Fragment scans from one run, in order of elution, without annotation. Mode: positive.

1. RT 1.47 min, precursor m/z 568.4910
100.114 20
104.109 6
146.982 4
363.290 4
385.274 2
469.391 6
508.339 3
509.263 100
568.495 51

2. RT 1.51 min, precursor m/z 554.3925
104.108 2
184.073 17
478.328 8
496.339 100
554.393 14

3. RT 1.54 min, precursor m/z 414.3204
88.076 3
88.112 9
89.062 4
100.112 7
119.086 3
121.065 14
133.065 9
133.086 4
147.083 4
165.090 13
183.106 4
203.108 4
209.118 9
227.129 3
263.129 4
271.154 75
291.237 3
293.175 4
294.187 9
317.309 5
351.316 4
354.205 2
379.311 5
379.331 2
397.200 14
397.293 83
397.336 4
414.326 100

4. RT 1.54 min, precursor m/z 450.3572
60.082 1
83.090 1
85.030 2
88.078 1
88.110 1
95.083 1
100.112 7
119.087 1
144.105 1
201.121 1
223.051 1
333.245 1
351.203 2
351.291 3
367.209 1
377.087 1
390.164 1
391.279 1
391.302 1
415.329 3
432.359 1
433.154 17
433.184 1
433.221 1
433.338 2
450.359 100

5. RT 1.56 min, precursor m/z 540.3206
100.114 7
104.107 6
133.086 3
162.943 2
313.277 2
327.207 7
392.358 3
437.202 27
441.219 4
469.395 7
475.219 3
478.310 2
478.333 5
481.204 3
486.401 4
487.411 3
495.388 4
496.333 2
496.350 8
504.414 8
505.422 17
510.789 4
522.424 31
523.388 2
523.424 3
528.337 11
538.618 2
540.320 100

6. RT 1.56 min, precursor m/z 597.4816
59.063 8
104.107 9
184.074 18
185.075 8
219.171 4
419.243 2
431.189 3
478.311 3
478.325 5
479.271 4
479.332 3
480.334 7
496.339 87
497.341 57
498.348 100
498.398 3
518.330 5
535.287 31
537.300 3
562.332 2
567.290 3
579.466 4
580.167 5

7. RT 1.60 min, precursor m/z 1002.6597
104.108 1
459.251 1
478.336 1
496.342 6
498.345 1
518.323 4
534.294 1
754.989 1
991.672 17
1002.654 100

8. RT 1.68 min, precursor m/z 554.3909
104.108 3
184.074 12
478.330 7
496.340 100
554.393 15

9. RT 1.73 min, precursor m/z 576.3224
100.113 12
165.031 4
183.041 11
229.002 36
379.106 11
435.169 100
477.216 100
559.296 3
576.320 95

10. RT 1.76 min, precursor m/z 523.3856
86.098 4
104.108 23
105.111 7
125.000 7
166.064 2
184.073 100
185.076 33
258.111 3
340.293 7
446.275 3
505.348 66
521.691 4

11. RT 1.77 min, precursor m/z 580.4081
104.108 2
184.073 11
504.342 8
522.355 100
580.408 15

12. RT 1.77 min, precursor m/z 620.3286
100.114 2
104.108 3
162.946 1
184.072 3
213.053 1
236.985 1
259.014 4
321.210 3
409.117 1
441.201 1
445.210 2
457.205 4
465.180 17
501.228 2
504.275 7
521.247 4
521.412 1
522.347 1
560.301 10
575.399 1
620.325 100

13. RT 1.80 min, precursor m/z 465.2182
119.086 9
131.084 4
143.083 2
145.106 4
165.042 3
167.061 3
195.115 3
197.075 10
207.121 2
213.055 5
220.125 30
222.141 4
223.146 8
223.167 7
225.067 6
235.148 100
237.165 28
259.009 10
281.109 8
299.130 4
313.133 9
331.147 53
366.195 2
409.125 3
429.341 3
430.348 7
448.354 17
465.216 36

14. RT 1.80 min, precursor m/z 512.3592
86.098 1
89.061 1
104.107 1
124.999 1
133.085 3
177.115 1
184.073 26
185.077 11
186.078 10
236.151 1
239.143 1
251.202 1
317.253 1
327.200 11
332.158 1
371.291 1
417.375 1
431.392 1
441.360 1
441.378 2
459.380 3
477.394 8
480.342 1
494.347 3
495.365 1
495.399 15
495.444 1
512.360 100

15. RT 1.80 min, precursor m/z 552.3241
83.086 5
88.078 23
88.114 84
100.113 19
119.093 5
133.067 7
184.075 7
185.078 6
220.124 14
223.145 7
235.146 100
237.165 32
259.167 6
299.117 11
319.180 6
331.143 84
453.261 5
465.209 23
465.231 36
472.372 7
491.244 13
492.164 35
494.320 11
499.393 6
509.261 11
517.392 6
535.388 6
535.413 18

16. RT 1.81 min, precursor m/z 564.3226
83.087 1
100.113 17
119.085 2
131.085 1
133.065 2
197.072 1
216.174 2
220.123 6
223.147 5
225.063 1
235.148 44
237.164 9
279.126 1
281.107 2
299.115 1
313.136 8
331.145 24
339.248 2
340.252 4
413.202 2
435.168 2
465.219 18
504.281 1
529.417 1
547.269 7
564.324 100

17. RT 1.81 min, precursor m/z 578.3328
88.079 7
88.113 38
119.087 4
147.019 2
147.116 2
165.035 4
183.043 11
184.076 5
229.001 25
235.148 2
263.235 2
297.134 2
379.109 6
393.085 3
417.159 5
435.170 100
457.201 39
477.176 2
491.225 15
491.243 11
518.253 23
518.328 2
519.265 2
520.338 35
533.292 9
542.459 3
560.319 3
560.475 4

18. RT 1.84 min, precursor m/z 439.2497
119.086 3
133.064 2
135.080 6
159.116 2
161.132 2
207.103 4
263.127 5
305.172 2
319.194 100
320.197 3
379.218 17
439.247 52

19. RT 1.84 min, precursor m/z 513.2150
250.982 3
457.151 100
513.214 41

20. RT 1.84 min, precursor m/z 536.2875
117.010 2
165.032 6
183.041 11
229.003 29
379.107 7
417.160 3
435.170 100
491.231 24
501.391 5
519.256 4
519.403 7
536.289 23

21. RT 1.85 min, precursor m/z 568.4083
184.073 17
492.344 6
510.356 100
568.406 18

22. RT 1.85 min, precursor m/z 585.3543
59.063 24
100.111 10
113.100 8
135.118 4
171.143 11
184.082 5
251.201 10
305.220 27
307.175 5
361.235 51
392.356 7
473.240 25
486.292 4
510.363 12
514.429 19
522.379 4
525.194 12
529.099 15
532.434 8
532.457 15
544.310 6
550.432 25
550.450 5
550.466 17
567.405 6
568.441 6
568.461 38
585.359 100

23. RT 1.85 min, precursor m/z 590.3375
100.113 6
165.030 3
183.041 7
229.002 23
379.107 7
435.170 100
491.234 24
590.336 65

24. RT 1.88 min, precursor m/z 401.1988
59.063 2
88.115 2
100.116 2
280.185 2
296.950 3
300.160 2
319.194 4
319.214 2
338.335 1
340.944 6
341.095 5
341.184 7
359.203 3
384.234 3
401.198 100

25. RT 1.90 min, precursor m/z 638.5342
100.113 4
184.073 16
186.080 1
279.230 4
373.361 1
389.341 1
391.361 1
447.354 2
479.371 1
510.344 1
510.365 1
521.435 3
532.337 1
539.423 4
557.456 7
575.402 1
575.468 12
578.298 1
578.323 2
578.363 1
578.376 1
585.440 1
589.452 1
593.443 1
593.475 6
621.497 1
636.493 1
638.533 100

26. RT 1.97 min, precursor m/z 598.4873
89.061 1
100.110 1
104.109 2
133.085 3
184.075 11
185.074 3
327.291 1
371.234 6
435.246 6
492.339 1
493.363 3
497.753 1
510.355 12
511.359 51
516.364 1
532.341 4
538.347 5
545.457 2
553.425 2
562.477 2
563.461 2
580.372 1
580.529 2
581.230 1
598.482 100

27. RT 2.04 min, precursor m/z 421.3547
89.064 18
133.081 20
133.091 3
177.113 12
239.150 100
256.954 4
256.993 12
301.000 6
338.143 17
338.186 3
361.065 5
361.230 23
403.221 5
403.282 7
403.317 29

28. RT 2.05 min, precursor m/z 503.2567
83.053 3
88.072 3
119.087 1
133.064 4
141.071 1
156.093 2
171.116 6
175.012 6
227.048 6
231.075 2
257.055 11
283.107 3
313.122 39
369.185 8
391.129 2
447.192 48
485.401 3
503.258 100

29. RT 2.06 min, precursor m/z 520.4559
100.113 15
171.118 2
175.014 1
184.072 4
227.046 2
239.148 2
257.057 1
283.109 2
313.120 12
369.181 2
421.347 2
447.192 25
502.321 2
503.256 61
520.457 100

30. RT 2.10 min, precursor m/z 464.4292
74.097 3
81.069 3
88.077 13
88.112 83
100.112 4
171.136 96
173.023 4
177.123 3
205.161 2
223.167 5
292.301 39
305.218 4
310.311 38
343.019 3
381.223 3
383.338 4
390.277 18
393.314 5
401.332 6
404.263 3
411.321 5
429.316 5
429.342 16
446.296 29
447.185 2
447.328 5
447.348 15
464.431 100

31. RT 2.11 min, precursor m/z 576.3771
88.113 5
119.086 48
133.065 13
135.080 2
235.148 4
243.101 3
263.127 24
307.116 8
397.201 24
411.179 11
433.154 2
531.273 100

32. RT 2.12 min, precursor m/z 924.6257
195.123 32
377.326 57
394.353 100
531.276 6
924.617 19

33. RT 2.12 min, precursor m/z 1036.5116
119.086 4
307.118 2
397.201 6
411.181 3
531.274 100
548.300 43
1036.509 36

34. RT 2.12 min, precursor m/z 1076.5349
433.152 8
487.278 4
531.266 2
531.281 3
545.292 4
545.328 3
546.295 5
546.351 91
588.321 100
589.321 4
590.329 6
1076.538 25

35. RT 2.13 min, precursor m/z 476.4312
55.059 1
83.087 2
100.113 23
195.122 2
295.193 12
296.198 22
310.150 1
314.209 1
355.218 3
356.221 9
356.257 1
364.169 1
374.232 1
377.321 1
377.337 1
393.227 1
416.237 1
416.276 2
459.267 1
476.432 100

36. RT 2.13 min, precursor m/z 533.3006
119.086 100
120.089 51
121.092 9
133.065 18
134.067 10
135.076 5
218.125 2
235.147 6
236.153 5
237.162 12
243.101 2
244.106 2
263.124 2
264.130 6
265.136 6
279.123 2
297.128 2
307.118 4
308.122 5
309.130 6
398.202 9
399.208 15
412.186 6
413.185 14
473.264 5
474.264 22
488.238 4
531.590 2

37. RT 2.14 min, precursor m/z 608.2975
55.055 1
83.086 1
100.113 25
104.108 1
184.074 3
213.170 1
219.167 1
277.221 3
279.235 6
295.225 4
307.224 1
419.339 1
419.357 3
449.345 3
492.289 3
509.194 3
519.411 2
537.424 1
545.445 7
545.468 2
548.313 2
555.446 10
567.435 1
573.457 26
591.345 2
591.398 3
591.464 26
608.295 100

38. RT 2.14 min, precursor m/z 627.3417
97.077 36
139.125 3
219.184 1
415.252 1
450.373 1
494.373 1
542.310 1
553.247 2
554.172 1
567.157 1
567.271 2
574.456 2
592.473 2
609.271 2
609.412 2
610.242 6
610.282 3
610.476 2
627.341 100

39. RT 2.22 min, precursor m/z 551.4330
59.063 3
119.085 10
120.088 6
133.064 2
237.163 4
238.164 4
265.127 2
295.194 100
309.133 4
400.216 3
414.197 2
534.287 56
551.435 91

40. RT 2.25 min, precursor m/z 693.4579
100.113 9
573.416 23
594.478 3
615.426 2
633.442 87
649.440 3
693.455 100

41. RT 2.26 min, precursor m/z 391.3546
71.088 3
113.133 2
149.023 100
167.034 13
261.149 3
279.160 9

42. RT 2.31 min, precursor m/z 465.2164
119.083 4
131.086 3
143.084 2
197.073 5
205.103 3
208.126 3
220.126 35
223.146 16
225.067 9
225.089 3
235.148 87
236.118 4
236.153 2
237.162 14
251.146 8
281.107 11
293.311 2
299.130 3
313.138 8
331.146 100
361.201 3
366.209 2
405.233 2
465.219 23

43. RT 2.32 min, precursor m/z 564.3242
100.114 4
216.176 2
220.123 7
223.148 5
225.066 2
235.148 33
237.162 7
281.108 1
299.121 2
313.136 3
331.145 49
411.319 1
465.217 12
505.254 4
529.425 5
547.298 1
547.436 5
564.322 100

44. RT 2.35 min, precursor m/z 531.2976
119.086 100
133.065 21
135.079 2
235.148 6
237.164 2
243.103 4
263.126 12
277.109 2
279.123 4
307.118 10
397.203 18
411.180 14
471.313 2
472.309 14
529.575 2

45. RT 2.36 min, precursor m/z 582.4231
104.107 2
184.073 10
506.360 7
524.371 100
582.425 14

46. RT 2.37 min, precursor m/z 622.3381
100.114 1
104.108 3
162.950 1
184.070 3
323.229 1
399.328 1
443.231 1
447.218 3
459.219 5
477.234 1
503.247 2
506.291 7
523.448 1
524.363 1
562.315 10
563.261 1
605.309 1
620.365 1
622.340 100

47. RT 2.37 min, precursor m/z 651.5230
59.063 10
184.073 58
185.074 11
524.365 2
525.368 2
546.367 2
616.501 2
634.388 6
649.463 2
651.533 100

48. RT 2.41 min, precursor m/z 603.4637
321.210 100
434.157 2
603.465 85

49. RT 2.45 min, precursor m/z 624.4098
59.063 19
100.112 3
104.107 2
184.075 6
185.077 2
506.290 8
506.368 2
507.365 4
508.309 3
520.265 2
523.691 2
524.374 25
525.375 69
525.433 2
546.364 2
562.307 5
562.325 16
563.322 2
571.456 4
589.447 2
589.495 2
607.370 2
607.451 2
607.504 2
624.413 100

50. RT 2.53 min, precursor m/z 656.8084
337.023 3
393.088 2
525.181 6
526.186 3
527.186 9
581.242 24
582.244 12
583.250 38
637.305 72
638.312 3
639.313 100
640.314 9
648.298 3
654.334 11
656.807 28

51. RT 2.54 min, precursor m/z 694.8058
59.064 21
83.087 6
100.113 100
279.229 12
297.243 6
315.259 5
405.369 9
525.185 5
559.475 6
577.477 16
579.537 88
581.242 34
595.499 5
634.452 6
637.305 62
654.328 10
656.276 33
677.515 5
686.290 32
692.576 10
694.802 47

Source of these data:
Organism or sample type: Homo sapiens
Material: plasma
Treatment: peak exercise
Method: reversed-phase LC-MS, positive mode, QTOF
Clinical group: scleroderma, low risk of PAH
Project: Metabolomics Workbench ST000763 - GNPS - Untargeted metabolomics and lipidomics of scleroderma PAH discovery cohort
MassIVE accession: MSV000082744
